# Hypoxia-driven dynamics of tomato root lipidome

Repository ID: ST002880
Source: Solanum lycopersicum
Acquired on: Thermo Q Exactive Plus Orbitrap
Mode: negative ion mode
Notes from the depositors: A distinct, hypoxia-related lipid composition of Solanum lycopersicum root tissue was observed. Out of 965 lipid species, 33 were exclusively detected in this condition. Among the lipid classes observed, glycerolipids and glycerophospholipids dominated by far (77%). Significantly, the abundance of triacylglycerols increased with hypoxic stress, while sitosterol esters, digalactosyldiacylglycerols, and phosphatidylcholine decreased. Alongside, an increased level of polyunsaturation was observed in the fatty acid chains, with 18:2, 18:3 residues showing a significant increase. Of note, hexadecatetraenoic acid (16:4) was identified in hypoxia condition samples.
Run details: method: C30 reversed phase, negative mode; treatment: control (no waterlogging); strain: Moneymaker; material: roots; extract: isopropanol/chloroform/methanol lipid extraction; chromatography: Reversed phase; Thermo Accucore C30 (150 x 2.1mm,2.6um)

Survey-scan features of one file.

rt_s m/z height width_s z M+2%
914 112.9802 1.4e5 9 - -
914 813.5748 1.8e5 11 - -
916 112.9449 1.3e5 8 - -
918 113.9248 1.4e5 2 - -
918 180.9722 1.1e5 19 - -
919 112.9804 1.6e5 9 - -
920 623.5046 3.9e5 9 1 -
921 863.5652 5.8e4 12 1 22
922 112.9803 1.4e5 7 - -
923 705.5122 7.7e4 8 1 14
923 158.9897 7.3e4 6 - -
923 661.5053 6.6e4 6 1 -
923 113.0219 7.4e4 5 - -
924 117.9350 3.3e5 6 - -
924 113.9248 1.9e5 4 - -
924 146.9210 9.0e4 13 - -
925 188.8870 6.5e4 18 - -
926 156.9800 4.2e5 19 1 10
926 197.9624 1.6e5 12 - -
926 342.8550 1.5e5 12 - -
926 261.9141 1.4e5 12 - -
926 294.9503 1.0e5 10 1 -
926 148.9177 6.4e4 124 - -
926 280.8983 6.3e4 10 - -
926 134.8934 3.1e5 10 - -
926 145.0494 2.3e5 301 - -
926 112.9459 1.5e5 8 - -
926 341.8573 1.2e5 12 - -
928 146.9222 9.5e4 17 - -
928 113.9248 2.3e5 13 - -
928 100.9245 1.2e5 12 1 -
929 258.9007 2.9e5 10 - -
929 271.0160 8.8e4 16 - -
931 226.9780 4.9e5 13 - -
931 134.8934 3.1e5 10 - -
931 113.0228 1.9e5 8 - -
931 112.9803 1.6e5 12 - -
931 844.6073 1.3e5 13 1 15
931 200.8581 1.1e5 10 - -
931 136.8904 9.8e4 18 - -
931 475.3792 6.9e4 12 - -
931 259.9006 6.7e4 10 - -
932 142.9278 2.0e5 22 - -
932 158.9897 8.5e4 10 - -
932 160.8916 5.5e4 15 - -
934 814.6059 6.1e4 12 1 -
935 112.9447 1.4e5 3 - -
935 699.4972 7.0e4 44 1 16
935 112.9804 1.8e5 12 - -
935 158.9898 9.0e4 9 - -
935 750.5373 7.0e4 14 - -
937 112.9455 1.7e5 5 - -
937 738.5071 9.3e4 10 1 15
938 956.6750 4.9e5 11 1 24
938 113.0236 1.4e5 3 - -
939 749.5339 1.7e5 13 - -
941 112.9803 1.6e5 11 - -
941 134.8935 1.5e5 3 - -
942 930.6596 1.9e5 12 1 18
944 769.5585 1.5e5 12 - -
944 521.3403 5.5e4 10 1 35
944 113.0224 1.4e5 3 - -
945 768.5551 3.1e5 12 - -
945 113.9875 4.7e5 9 - -
945 112.9800 1.6e5 3 - -
947 112.9446 1.3e5 5 - -
947 129.0544 8.7e4 173 - -
949 112.9800 1.9e5 9 - -
950 113.9248 2.3e5 13 - -
950 158.9898 9.6e4 17 - -
952 117.9349 4.0e5 18 - -
953 117.9177 1.8e5 8 - -
953 112.9452 1.7e5 18 - -
953 134.9205 6.2e4 10 - -
953 294.9503 6.1e4 25 - -
953 113.9248 3.0e5 9 - -
953 180.9723 7.8e4 74 - -
955 547.3616 9.7e4 26 1 -
955 113.0230 2.0e5 11 - -
956 844.6073 2.7e5 14 1 15
956 589.4838 1.8e5 13 - -
956 112.9462 1.2e5 4 - -
957 116.9196 4.9e5 4 - -
958 738.5503 1.1e5 14 1 -
959 703.4770 8.1e4 12 - -
959 590.4871 8.1e4 11 1 -
959 827.5595 6.7e4 9 - -
960 113.0243 6.1e4 3 - -
961 112.9804 1.8e5 20 - -
961 826.5606 1.3e5 14 - -
962 856.6074 1.9e5 11 1 16
963 116.9196 4.8e5 4 - -
963 158.9898 1.1e5 10 - -
965 832.6075 3.0e5 12 1 12
965 801.5738 9.6e4 11 - -
965 794.5709 7.8e4 11 1 20
966 113.0230 1.9e5 8 - -
969 117.9177 1.9e5 17 - -
970 117.9349 4.4e5 17 - -
970 112.9805 1.7e5 17 - -
970 113.9248 3.0e5 12 - -
970 173.9253 9.9e4 73 - -
971 113.0236 1.6e5 4 - -
971 100.9245 1.5e5 27 - -
973 134.8937 2.6e5 4 - -
973 535.4156 1.3e5 10 1 -
974 112.9457 1.7e5 18 - -
976 827.5914 7.1e4 12 1 -
976 101.9400 6.0e4 32 - -
976 212.8490 5.7e4 17 - -
977 136.8904 1.1e5 19 - -
977 502.3985 6.5e4 9 - -
978 112.9892 1.3e5 7 - -
978 501.3950 1.8e5 9 - -
978 112.9803 1.8e5 13 - -
979 113.0234 2.0e5 8 - -
979 112.9441 9.7e4 5 - -
979 127.0387 5.5e4 17 - -
981 156.9799 4.3e5 178 - -
981 134.8933 3.2e5 4 - -
981 133.9223 2.9e5 98 - -
981 112.9802 1.7e5 11 - -
981 200.8581 1.5e5 41 - -
981 130.9277 1.2e5 41 - -
981 184.8889 8.7e4 99 - -
982 113.9248 3.4e5 8 - -
982 258.9007 3.3e5 43 - -
982 142.9278 3.0e5 39 - -
982 117.9177 2.2e5 15 - -
982 100.9245 1.8e5 60 1 -
982 146.9206 1.3e5 45 - -
982 160.8916 8.1e4 65 - -
982 334.8546 7.1e4 39 - -
983 118.9228 3.3e5 7 - -
983 259.9005 7.6e4 40 - -
983 763.5496 6.2e4 10 1 -
983 100.9447 6.0e4 61 - -
985 134.8934 2.4e5 19 - -
988 160.9344 7.2e4 64 - -
989 149.9357 3.4e5 178 - -
989 142.9278 2.9e5 6 - -
989 160.9727 2.4e5 212 - -
989 101.9323 2.2e5 77 - -
989 112.9462 1.3e5 4 - -
989 146.9265 7.2e4 77 - -
990 471.3842 3.8e5 7 1 7
990 113.9248 3.3e5 4 - -
990 756.5550 2.6e5 10 1 14
990 145.9300 1.9e5 77 - -
990 112.9804 1.9e5 15 - -
990 113.0237 1.7e5 4 - -
990 130.9277 1.2e5 11 - -
990 118.9351 7.5e4 62 - -
990 145.9256 7.5e4 75 - -
990 810.6075 7.0e4 7 1 -
990 101.9400 5.9e4 36 - -
992 113.0227 2.0e5 13 - -
994 112.9461 1.6e5 3 - -
995 112.9805 1.6e5 4 - -
996 112.9449 1.6e5 7 - -
996 113.9248 3.2e5 4 - -
997 189.9203 5.0e5 79 - -
997 112.9804 1.9e5 11 - -
997 213.9101 1.4e5 67 - -
999 112.9459 1.5e5 4 - -
999 219.1748 1.3e5 3 - -
999 210.9158 7.6e4 69 - -
999 744.5554 5.6e4 11 - -
1000 113.0236 1.8e5 5 - -
1000 112.9804 1.6e5 7 - -
1000 693.5462 7.0e4 10 1 17
1001 257.9084 8.2e4 42 - -
1002 199.8504 6.7e4 61 - -
1002 112.9803 1.6e5 6 - -
1002 113.0238 1.4e5 6 - -
1002 827.5897 1.1e5 9 1 -
1003 113.0228 1.9e5 9 - -
1004 117.9177 1.9e5 11 - -
1004 131.9143 1.4e5 63 1 -
1004 206.8827 6.2e4 67 - -
1004 117.9349 4.6e5 17 - -
1004 112.9460 1.6e5 3 - -
1004 158.9897 1.1e5 23 - -
1004 303.8984 8.0e4 63 - -
1006 112.9802 1.7e5 6 - -
1008 112.9803 1.9e5 14 - -
1008 832.6076 4.5e5 10 1 -
1008 723.5588 7.9e4 10 - -
1008 991.6572 6.8e4 11 1 28
1010 112.9449 1.8e5 12 - -
1010 722.5554 1.5e5 10 - -
1010 127.0386 6.0e4 4 - -
1010 834.6141 5.6e4 12 - -
1011 112.9806 1.7e5 15 - -
1011 756.5549 1.6e5 11 1 12
1012 654.5681 9.9e4 10 1 -
1013 134.8935 4.0e5 5 - -
1014 341.8572 8.0e4 13 - -
1014 131.0337 2.1e5 9 - -
1014 117.0179 2.1e5 5 - -
